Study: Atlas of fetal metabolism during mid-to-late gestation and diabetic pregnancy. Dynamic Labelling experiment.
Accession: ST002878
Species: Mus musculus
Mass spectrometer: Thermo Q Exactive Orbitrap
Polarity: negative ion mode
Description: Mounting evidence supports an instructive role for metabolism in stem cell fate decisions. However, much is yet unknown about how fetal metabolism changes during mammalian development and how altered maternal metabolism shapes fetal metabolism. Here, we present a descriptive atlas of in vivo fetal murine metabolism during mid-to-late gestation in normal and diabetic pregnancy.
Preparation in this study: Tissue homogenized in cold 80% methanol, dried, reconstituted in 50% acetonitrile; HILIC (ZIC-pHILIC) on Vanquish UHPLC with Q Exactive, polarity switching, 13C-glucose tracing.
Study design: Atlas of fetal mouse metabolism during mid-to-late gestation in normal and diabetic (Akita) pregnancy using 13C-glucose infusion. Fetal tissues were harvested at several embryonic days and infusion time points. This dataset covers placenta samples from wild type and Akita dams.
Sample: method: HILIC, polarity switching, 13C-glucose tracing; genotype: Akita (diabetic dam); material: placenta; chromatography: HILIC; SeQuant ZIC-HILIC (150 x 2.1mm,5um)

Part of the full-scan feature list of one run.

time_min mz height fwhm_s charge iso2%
0.27 253.9048 5.8e3 20 - -
0.32 133.9219 5.7e3 51 - -
0.38 710.7442 1.1e4 48 - -
0.38 816.7087 6.7e3 31 - -
0.44 167.0521 1.8e4 41 - -
0.44 140.9320 7.4e3 38 - -
0.44 132.8662 7.4e3 58 - -
0.44 403.8500 5.3e3 31 - -
0.50 498.8165 2.2e4 58 - -
0.55 394.8493 2.2e4 54 - -
0.61 286.8892 8.9e4 58 - -
0.61 460.8211 1.5e4 54 - -
0.61 329.9756 1.3e4 61 - -
0.61 475.9314 1.0e4 61 - -
0.61 198.8907 9.7e3 38 - -
0.61 118.8981 8.7e3 31 - -
0.61 297.8864 7.6e3 48 - -
0.61 328.1664 5.8e3 27 - -
0.61 474.7979 5.4e3 34 - -
0.67 246.8966 1.4e5 58 - -
0.67 248.8937 4.7e4 54 - -
0.67 224.0114 2.3e4 51 - -
0.67 94.9235 2.2e4 44 - -
0.67 189.9250 1.9e4 61 - -
0.67 227.0553 1.5e4 58 - -
0.67 304.8545 1.0e4 34 - -
0.67 240.8804 9.3e3 34 - -
0.67 262.8707 9.1e3 48 - -
0.67 120.9471 8.9e3 41 - -
0.67 541.9032 8.7e3 44 - -
0.67 306.8522 8.2e3 27 - -
0.67 670.7520 7.9e3 41 - -
0.67 229.9175 7.8e3 31 - -
0.67 776.7162 7.5e3 38 - -
0.67 150.8879 7.4e3 38 - -
0.67 85.9577 7.4e3 44 - -
0.67 647.8672 7.4e3 48 - -
0.67 346.8442 7.1e3 27 - -
0.67 450.8114 6.8e3 17 - -
0.67 207.1011 6.2e3 21 - -
